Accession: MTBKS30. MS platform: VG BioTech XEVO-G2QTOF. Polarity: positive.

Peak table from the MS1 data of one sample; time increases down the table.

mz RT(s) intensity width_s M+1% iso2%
143.038 310 1.6e2 13 - -
487.261 310 1.6e2 5 - -
111.020 310 4.9e2 25 - -
706.350 310 3.9e2 4 - -
567.241 312 4.8e2 10 - -
783.395 312 3.3e2 8 - -
555.264 312 1.9e2 5 - -
705.376 312 1.7e2 9 - -
365.143 314 2.3e2 17 - -
488.271 314 2.0e2 15 - -
285.229 314 2.0e2 11 - -
550.335 316 6.4e2 7 - -
433.237 316 5.4e2 8 - -
277.630 316 4.3e2 8 - -
483.228 316 4.1e2 13 - -
237.187 318 3.2e2 11 - -
452.245 318 2.8e2 9 - -
453.252 318 2.6e2 17 - -
415.229 318 2.2e2 9 - -
548.331 320 4.5e2 18 - -
1090.497 320 3.9e2 10 - -
1187.474 320 3.8e2 7 - -
569.235 320 3.7e2 10 - -
1107.494 320 3.1e2 13 - -
263.143 320 2.7e2 14 - -
285.183 320 2.7e2 19 - -
421.265 321 4.4e2 11 - -
969.487 321 3.5e2 10 - -
423.282 321 2.5e2 8 - -
413.212 323 6.2e2 11 - -
987.500 323 5.1e2 15 - -
124.085 323 4.1e2 18 - -
1475.061 323 3.2e2 9 - -
147.114 323 1.8e2 26 - -
251.180 325 5.4e2 11 - -
235.168 325 4.2e2 18 - -
784.417 327 5.5e2 8 - -
151.074 327 5.2e2 17 - -
231.048 327 3.8e2 18 - -
187.097 327 3.0e2 14 - -
1167.478 327 2.7e2 17 - -
1007.536 327 2.4e2 11 - -
1493.557 329 6.1e2 12 - -
1024.527 329 6.0e2 12 49 -
1152.467 329 5.4e2 18 104 -
1453.569 329 5.2e2 9 31 -
1193.477 329 3.8e2 17 - -
1454.094 329 3.4e2 12 - -
1049.443 329 3.3e2 9 - -
705.364 329 2.8e2 17 - -
1129.391 329 2.5e2 9 - -
1494.032 329 2.3e2 9 - -
917.400 329 2.0e2 14 - -
503.333 329 1.6e2 17 - -
141.089 329 1.6e2 12 - -
988.532 329 1.5e2 9 - -
1135.470 329 1.4e2 15 - -
1201.952 330 8.2e2 12 49 -
107.086 330 5.4e2 14 - -
1192.449 330 5.0e2 18 160 -
398.131 330 4.4e2 9 - -
1462.094 330 3.9e2 9 - -
215.181 330 3.8e2 11 - -
285.222 330 3.4e2 20 - -
593.301 330 2.7e2 15 - -
751.291 330 2.4e2 17 - -
267.212 330 2.1e2 20 - -
499.301 330 2.0e2 11 - -
639.197 333 4.6e2 14 - -
1161.479 333 4.5e2 15 89 -
95.084 333 2.2e2 9 - -
233.191 333 1.5e2 15 - -
470.261 335 6.4e2 7 - -
618.259 335 4.6e2 11 34 -
548.314 337 5.4e2 11 - -
452.260 337 3.5e2 11 - -
149.133 337 1.8e2 14 - -
285.189 337 1.6e2 15 - -
1071.486 338 5.6e2 17 - -
267.175 338 5.2e2 12 - -
643.247 338 4.5e2 10 - -
561.251 338 3.0e2 9 - -
455.272 340 6.3e2 9 - -
127.038 340 4.8e2 13 - -
484.312 340 2.0e2 6 - -
575.299 340 1.7e2 9 - -
314.140 340 1.6e2 11 - -
444.322 341 6.4e2 7 - -
158.961 341 3.6e2 9 - -
633.322 341 1.6e2 9 - -
161.133 341 1.4e2 34 - -
112.017 341 1.4e2 10 - -
723.359 341 1.3e2 16 - -
408.300 342 5.9e2 10 - -
1103.465 342 4.1e2 9 - -
450.239 344 8.0e2 8 - -
171.099 344 5.1e2 9 - -
415.232 344 3.6e2 11 - -
432.224 344 1.9e2 13 - -
519.316 344 1.8e2 18 - -
561.242 344 1.3e2 14 - -
551.287 345 7.7e2 11 - -
590.286 345 7.0e2 15 - -
671.365 345 5.9e2 8 - -
253.192 345 5.2e2 8 - -
1352.617 345 4.7e2 9 - -
705.371 348 6.3e2 7 - -
590.271 348 5.5e2 11 - -
465.232 348 4.9e2 11 - -
631.302 348 2.5e2 10 - -
421.262 348 2.2e2 16 - -
1097.422 349 6.6e2 4 - -
602.267 349 5.4e2 15 - -
1173.493 349 3.8e2 9 - -
217.197 349 3.1e2 13 - -
266.161 349 2.1e2 19 - -
1153.480 351 5.6e2 7 - -
623.195 351 4.5e2 7 - -
107.086 351 3.8e2 13 - -
1056.482 351 3.5e2 9 - -
974.516 351 3.0e2 7 - -
95.084 351 2.5e2 15 - -
1056.510 351 1.5e2 17 - -
551.222 352 3.5e2 16 - -
955.514 352 3.1e2 10 - -
956.547 352 2.5e2 7 43 -
602.261 355 7.3e2 14 50 -
309.188 355 4.1e2 8 - -
532.312 355 3.6e2 10 - -
187.095 355 2.4e2 6 - -
125.059 355 1.9e2 16 - -
423.253 355 1.7e2 8 - -
311.201 357 2.0e2 10 - -
551.297 357 1.9e2 9 - -
279.227 358 2.3e2 11 - -
417.242 358 2.2e2 9 - -
190.958 358 1.2e2 14 - -
407.215 358 2.2e2 3 - -
110.021 358 1.4e2 14 - -
523.211 359 4.0e2 6 - -
424.299 359 2.7e2 5 - -
269.227 359 2.6e2 9 - -
163.039 359 2.0e2 9 - -
231.052 359 2.0e2 19 - -
147.115 359 1.9e2 12 - -
267.181 360 2.7e2 13 - -
431.222 361 7.6e2 21 - -
1087.516 361 5.1e2 8 - -
988.530 361 3.3e2 7 - -
1043.516 361 2.8e2 9 - -
1045.481 363 7.9e2 6 19 -
989.532 363 5.2e2 11 - -
988.501 363 4.3e2 7 - -
450.244 363 3.7e2 11 - -
133.100 363 2.0e2 10 - -
991.553 363 1.4e2 12 - -
549.336 365 4.6e2 7 - -
151.112 365 3.1e2 7 - -
533.218 365 3.0e2 6 - -
1028.484 365 2.1e2 6 - -
525.248 365 2.0e2 9 - -
547.313 365 1.3e2 9 - -
501.259 366 3.9e2 3 - -
737.331 366 1.7e2 3 - -
169.976 366 1.3e2 11 - -
184.987 366 1.2e2 10 - -
483.234 367 2.3e2 1 - -
303.229 367 1.7e2 3 - -
190.961 367 1.5e2 7 - -
561.260 367 1.5e2 11 - -
203.179 367 7.1e2 10 - -
543.256 367 2.8e2 10 35 -
585.246 367 1.6e2 4 - -
701.314 367 2.0e2 4 - -
121.101 367 1.4e2 15 - -
201.163 368 7.8e2 8 - -
158.003 368 4.4e2 7 - -
525.226 368 4.1e2 4 - -
186.956 368 2.2e2 7 - -
287.202 368 1.8e2 4 - -
309.183 368 5.3e2 4 - -
532.328 368 4.3e2 6 - -
504.294 368 4.3e2 7 - -
431.212 368 3.1e2 6 - -
530.302 368 1.8e2 4 - -
135.077 368 1.8e2 7 - -
90.506 368 1.6e2 6 - -
291.171 368 1.6e2 7 - -
204.184 368 1.5e2 7 - -
415.222 368 1.4e2 8 - -
147.930 368 1.4e2 15 - -
171.139 368 1.3e2 6 - -
441.300 369 7.6e2 5 - -
267.175 369 5.9e2 7 - -
237.183 369 2.9e2 6 - -
503.267 369 2.6e2 7 - -
550.338 369 2.6e2 12 - -
442.309 369 1.3e2 8 - -
990.553 369 1.3e2 13 - -
489.295 371 1.8e2 6 - -
